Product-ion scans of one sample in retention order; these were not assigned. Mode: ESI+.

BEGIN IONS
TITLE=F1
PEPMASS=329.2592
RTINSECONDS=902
69.0694 77
81.0696 66
83.0853 100
93.0695 39
95.0850 72
97.0645 45
97.1010 70
121.1009 86
129.0542 72
135.1170 58
END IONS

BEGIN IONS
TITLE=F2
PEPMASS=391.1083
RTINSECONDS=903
91.0541 100
92.0584 6
149.0260 7
153.0180 23
199.0758 12
227.0702 50
228.0751 8
255.0648 24
273.0752 26
274.0788 5
END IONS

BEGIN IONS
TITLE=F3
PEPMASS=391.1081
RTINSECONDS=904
91.0544 100
92.0570 8
149.0240 5
153.0182 23
199.0742 13
227.0696 54
228.0726 7
255.0640 22
273.0752 25
274.0792 6
END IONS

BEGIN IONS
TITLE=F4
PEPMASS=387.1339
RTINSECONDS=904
85.0642 29
107.0491 14
163.0403 17
167.0320 68
229.0857 39
257.0794 100
258.0806 15
285.0785 33
286.0791 9
303.0846 28
END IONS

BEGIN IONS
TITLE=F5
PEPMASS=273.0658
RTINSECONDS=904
91.0528 10
103.0539 12
131.0815 6
149.0220 73
153.0168 54
153.0699 8
199.0763 100
200.0789 16
227.0693 19
255.0638 5
END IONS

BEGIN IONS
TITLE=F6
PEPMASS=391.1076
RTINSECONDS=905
91.0538 100
92.0559 8
149.0233 7
153.0185 25
199.0739 13
227.0697 55
228.0746 8
255.0648 25
273.0755 31
274.0807 5
END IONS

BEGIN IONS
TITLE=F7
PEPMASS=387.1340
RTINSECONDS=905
85.0660 40
91.0510 16
163.0359 28
167.0334 67
229.0872 38
257.0797 100
258.0796 22
285.0763 58
303.0863 49
304.0861 12
END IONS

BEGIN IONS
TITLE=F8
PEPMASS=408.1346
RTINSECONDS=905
77.0360 6
91.0528 34
105.0328 100
151.0407 17
152.0419 8
167.0333 79
168.0369 8
227.0716 11
255.0683 11
273.0738 22
END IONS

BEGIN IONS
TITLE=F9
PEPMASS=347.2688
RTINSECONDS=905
81.0692 56
83.0851 58
95.0851 45
97.0996 37
107.0842 37
109.1016 41
121.1011 100
135.1164 85
149.1316 40
219.2108 83
END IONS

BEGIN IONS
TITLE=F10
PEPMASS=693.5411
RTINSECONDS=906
219.2130 4
237.2209 21
238.2249 4
255.2310 11
311.2566 5
329.2679 100
330.2711 19
331.2770 2
347.2773 4
END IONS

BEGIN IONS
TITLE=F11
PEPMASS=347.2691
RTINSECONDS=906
69.0699 29
81.0699 49
83.0851 36
95.0858 36
97.0634 34
97.1020 38
109.1008 29
121.1013 100
135.1167 78
219.2104 63
END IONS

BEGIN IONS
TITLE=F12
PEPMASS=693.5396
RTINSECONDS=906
219.2104 3
237.2208 20
238.2234 4
255.2315 10
311.2571 5
329.2671 100
330.2721 20
331.2738 2
347.2777 4
END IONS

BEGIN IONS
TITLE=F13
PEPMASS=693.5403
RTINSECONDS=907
219.2108 4
237.2210 21
238.2248 4
255.2315 10
311.2579 6
329.2677 100
330.2710 21
347.2769 4
END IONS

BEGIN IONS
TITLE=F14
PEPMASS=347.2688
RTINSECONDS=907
81.0691 48
83.0858 42
95.0856 50
97.0645 40
97.1007 42
107.0855 43
121.1009 100
135.1167 84
219.2105 96
237.2216 39
END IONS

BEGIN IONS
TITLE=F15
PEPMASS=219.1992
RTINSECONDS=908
67.0536 64
77.0379 23
79.0548 95
81.0692 62
91.0545 19
93.0702 100
95.0846 48
107.0859 54
121.1012 97
135.1148 34
END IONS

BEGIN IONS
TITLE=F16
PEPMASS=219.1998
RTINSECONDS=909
67.0539 46
77.0375 17
79.0539 100
81.0693 42
91.0556 15
93.0705 87
95.0843 49
107.0854 53
121.1002 77
135.1160 30
END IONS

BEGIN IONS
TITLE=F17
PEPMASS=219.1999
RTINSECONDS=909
67.0551 33
77.0380 15
79.0541 100
81.0697 43
91.0529 14
93.0689 98
95.0854 36
107.0852 65
121.1011 97
135.1175 42
END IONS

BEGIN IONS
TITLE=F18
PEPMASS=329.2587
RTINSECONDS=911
69.0697 61
81.0697 64
83.0850 85
95.0851 64
97.0643 41
97.1011 62
107.0852 43
121.1010 100
129.0544 47
135.1166 66
END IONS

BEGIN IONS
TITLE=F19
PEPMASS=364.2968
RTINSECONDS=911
81.0699 25
83.0827 33
109.1021 20
121.1011 56
123.1172 32
135.1175 48
149.1334 23
219.2120 100
237.2225 90
311.2569 31
END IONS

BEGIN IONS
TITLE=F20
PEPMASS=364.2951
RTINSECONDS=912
81.0698 21
97.1007 22
109.1004 20
121.1012 50
123.1155 22
135.1178 52
149.1336 28
219.2105 100
237.2202 74
311.2577 22
END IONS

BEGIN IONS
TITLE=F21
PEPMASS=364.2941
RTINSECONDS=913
81.0691 32
83.0829 30
95.0854 24
121.1018 45
123.1182 25
135.1183 54
137.1318 22
219.2099 100
237.2217 76
311.2606 22
END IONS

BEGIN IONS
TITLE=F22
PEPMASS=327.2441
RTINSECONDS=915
69.0694 69
81.0688 71
83.0852 86
95.0858 74
97.0642 42
97.1009 68
121.1008 100
129.0546 53
135.1169 72
219.2107 45
END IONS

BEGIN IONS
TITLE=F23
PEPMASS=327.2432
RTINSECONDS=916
69.0696 72
81.0698 81
83.0847 94
93.0701 45
95.0854 66
97.1006 72
107.0856 53
121.1012 100
129.0552 51
135.1169 74
END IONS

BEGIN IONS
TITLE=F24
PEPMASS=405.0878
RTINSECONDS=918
77.0394 8
105.0334 100
106.0368 11
123.0969 3
END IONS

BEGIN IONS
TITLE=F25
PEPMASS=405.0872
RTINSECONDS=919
77.0429 4
105.0334 100
106.0353 9
END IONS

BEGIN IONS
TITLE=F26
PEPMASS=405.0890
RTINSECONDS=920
77.0356 6
97.1025 5
105.0344 100
106.0377 9
109.1229 4
123.1171 5
131.0584 4
153.1698 4
405.0936 67
END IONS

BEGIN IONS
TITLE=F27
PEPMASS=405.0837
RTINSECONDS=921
105.0338 100
106.0388 6
107.0329 4
167.0377 4
328.2612 4
END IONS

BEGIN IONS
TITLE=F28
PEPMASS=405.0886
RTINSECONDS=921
77.0358 16
105.0334 100
106.0382 9
391.0613 4
END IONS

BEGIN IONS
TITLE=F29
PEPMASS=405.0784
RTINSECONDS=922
77.0360 5
95.0854 6
97.1010 7
105.0331 100
106.0338 11
106.0860 5
END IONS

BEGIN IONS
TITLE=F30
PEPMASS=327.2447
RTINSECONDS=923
69.0702 42
79.0533 35
81.0688 87
83.0857 97
95.0858 96
97.1000 63
121.0997 100
129.0555 52
135.1161 88
219.2119 35
END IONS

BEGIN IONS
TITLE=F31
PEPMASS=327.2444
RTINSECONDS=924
67.0528 50
69.0678 44
81.0702 100
83.0844 71
95.0856 90
97.1014 57
107.0849 55
121.1006 77
129.0542 50
135.1159 48
END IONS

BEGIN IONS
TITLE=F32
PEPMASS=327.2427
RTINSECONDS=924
69.0700 50
81.0693 100
83.0849 68
95.0854 77
97.0643 38
97.1020 41
109.0995 56
121.1008 64
129.0547 39
135.1164 48
END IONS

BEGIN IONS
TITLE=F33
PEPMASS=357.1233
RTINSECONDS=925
85.0650 100
149.0244 7
153.0165 75
154.0205 7
199.0774 18
227.0701 83
228.0715 19
255.0654 38
256.0665 9
273.0767 52
END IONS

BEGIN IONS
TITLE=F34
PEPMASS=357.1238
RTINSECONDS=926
85.0647 93
149.0238 14
153.0173 61
199.0747 27
227.0695 100
228.0731 13
255.0639 47
256.0715 9
273.0746 58
274.0834 8
END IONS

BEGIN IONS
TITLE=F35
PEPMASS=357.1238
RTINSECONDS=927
85.0646 100
149.0243 11
153.0174 50
199.0752 27
227.0699 88
228.0743 12
255.0640 38
256.0656 6
273.0752 50
274.0782 8
END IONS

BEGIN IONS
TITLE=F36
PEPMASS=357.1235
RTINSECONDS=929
57.0694 15
85.0645 82
149.0220 14
153.0177 44
199.0752 27
227.0703 100
228.0746 15
255.0649 56
256.0660 10
273.0761 42
END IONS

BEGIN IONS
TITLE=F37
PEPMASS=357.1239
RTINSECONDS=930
57.0697 23
85.0646 74
149.0250 10
153.0190 44
199.0758 31
227.0704 100
228.0745 16
255.0658 57
273.0753 46
274.0761 8
END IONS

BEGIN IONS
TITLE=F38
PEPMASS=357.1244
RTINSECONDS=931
57.0708 12
85.0642 81
149.0232 12
153.0185 46
199.0760 35
227.0709 100
228.0747 14
255.0648 59
256.0681 10
273.0763 46
END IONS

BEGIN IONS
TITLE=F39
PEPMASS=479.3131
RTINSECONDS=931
69.0330 59
99.0430 24
121.1020 16
129.0535 100
135.1168 21
147.0656 71
165.0753 63
219.2095 44
237.2196 43
383.2787 44
END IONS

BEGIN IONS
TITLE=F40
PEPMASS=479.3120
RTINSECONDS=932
69.0334 62
99.0442 25
111.0454 24
121.0996 26
129.0545 100
147.0655 70
165.0750 70
219.2107 48
237.2205 63
383.2789 72
END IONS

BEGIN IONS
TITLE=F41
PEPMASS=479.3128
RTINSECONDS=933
69.0337 51
99.0438 18
111.0441 33
121.1002 21
129.0544 100
147.0646 62
165.0764 59
219.2106 48
237.2212 63
383.2818 43
END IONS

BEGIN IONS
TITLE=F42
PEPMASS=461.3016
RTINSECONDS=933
69.0335 38
83.0501 19
83.0838 24
111.0447 28
121.1020 20
129.0542 100
147.0672 32
219.2098 42
237.2232 36
383.2785 50
END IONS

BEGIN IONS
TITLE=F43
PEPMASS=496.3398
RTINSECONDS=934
69.0340 30
129.0553 58
147.0654 64
165.0751 74
219.2096 37
237.2204 74
255.2326 43
383.2797 100
384.2771 27
401.2903 37
END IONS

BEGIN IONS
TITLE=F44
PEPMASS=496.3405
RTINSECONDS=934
69.0331 24
129.0551 90
147.0667 63
165.0748 80
219.2079 51
237.2178 75
255.2346 53
383.2764 100
384.2857 24
401.2905 33
END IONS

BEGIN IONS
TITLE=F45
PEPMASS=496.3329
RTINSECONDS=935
69.0324 46
129.0542 100
147.0655 54
165.0769 67
219.2109 28
237.2226 49
255.2345 21
383.2776 91
401.2931 44
402.2950 21
END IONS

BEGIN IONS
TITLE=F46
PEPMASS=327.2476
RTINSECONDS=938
67.0556 17
69.0687 32
81.0684 66
83.0851 38
95.0856 100
97.0984 18
107.0850 16
109.1007 32
121.0997 22
123.1163 18
END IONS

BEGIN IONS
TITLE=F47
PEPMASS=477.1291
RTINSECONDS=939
69.0306 6
97.0260 7
111.0439 7
129.0535 13
147.0617 9
163.0398 100
164.0443 12
325.0887 13
326.0949 8
383.2978 7
END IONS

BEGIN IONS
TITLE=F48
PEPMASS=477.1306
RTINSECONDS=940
97.0307 9
129.0542 12
147.0636 7
163.0396 100
164.0424 13
165.0766 7
181.0548 6
219.2062 7
237.2261 8
325.0942 19
END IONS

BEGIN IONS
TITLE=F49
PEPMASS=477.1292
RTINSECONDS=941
97.0275 13
147.0690 5
153.0508 5
156.0937 5
163.0379 100
164.0437 10
181.0475 7
237.2143 6
307.0759 4
325.0916 20
END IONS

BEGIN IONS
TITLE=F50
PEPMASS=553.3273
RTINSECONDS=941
121.1030 8
137.0588 100
138.0622 6
219.2079 17
237.2213 35
238.2183 6
255.2331 10
363.2496 7
381.2601 16
399.2771 13
END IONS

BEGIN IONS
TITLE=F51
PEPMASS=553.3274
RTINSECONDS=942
121.0997 7
127.0400 9
137.0592 100
138.0614 9
145.0486 6
219.2119 19
237.2216 44
255.2322 11
381.2600 18
399.2723 15
END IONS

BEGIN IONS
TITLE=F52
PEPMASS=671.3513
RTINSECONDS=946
127.0378 54
177.0538 22
195.0636 26
237.2210 100
238.2230 21
255.2329 66
363.2468 29
381.2633 54
399.2736 42
441.2890 34
END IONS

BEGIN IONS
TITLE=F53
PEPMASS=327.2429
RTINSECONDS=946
67.0542 30
69.0697 42
71.0830 13
81.0692 42
83.0840 14
85.0989 12
95.0847 100
109.0994 41
123.0802 9
123.1173 26
END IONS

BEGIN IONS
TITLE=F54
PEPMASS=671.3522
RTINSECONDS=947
127.0389 40
177.0516 28
195.0668 25
219.2100 24
237.2216 100
255.2320 94
381.2627 59
399.2724 74
400.2729 26
441.2874 37
END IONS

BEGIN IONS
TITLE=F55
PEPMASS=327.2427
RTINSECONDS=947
67.0536 38
69.0704 20
81.0693 75
83.0870 18
85.1000 13
95.0853 100
97.1046 9
109.1003 41
123.1171 14
137.1304 12
END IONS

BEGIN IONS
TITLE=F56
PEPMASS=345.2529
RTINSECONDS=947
69.0702 31
81.0715 49
83.0873 23
95.0852 100
97.0995 26
109.1030 48
111.1130 21
123.1167 35
137.1310 23
217.1913 42
END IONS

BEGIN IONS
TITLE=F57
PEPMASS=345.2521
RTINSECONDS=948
67.0534 24
81.0698 71
83.0858 35
95.0859 100
97.1023 20
109.1027 59
111.1157 22
123.1168 36
217.1973 30
235.2084 42
END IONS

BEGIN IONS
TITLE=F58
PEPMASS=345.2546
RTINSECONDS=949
67.0544 21
81.0687 50
83.0847 20
95.0854 100
97.1002 26
109.1014 51
123.1146 34
137.1315 27
217.1946 28
235.2090 24
END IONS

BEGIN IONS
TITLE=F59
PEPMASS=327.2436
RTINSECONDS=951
67.0550 31
69.0696 23
81.0695 75
85.1008 14
93.0683 14
95.0852 100
109.0997 38
121.0976 14
123.1165 18
169.1553 13
END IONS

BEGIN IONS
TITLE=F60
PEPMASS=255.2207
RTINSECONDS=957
67.0535 30
69.0697 100
71.0842 47
81.0693 71
83.0862 76
93.0695 34
97.0639 34
97.0999 55
107.0851 42
121.1025 37
END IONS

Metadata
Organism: Glycocystis beckeri
MS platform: micrOTOF-Q II
Phylogenetic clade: ag
Setting: southwestern temperate
Material: leaf extract
Dataset: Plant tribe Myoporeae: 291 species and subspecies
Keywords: Eremophila, Scrophulariaceae, Myoporeae, diterpenoid, serrulatane, viscidane
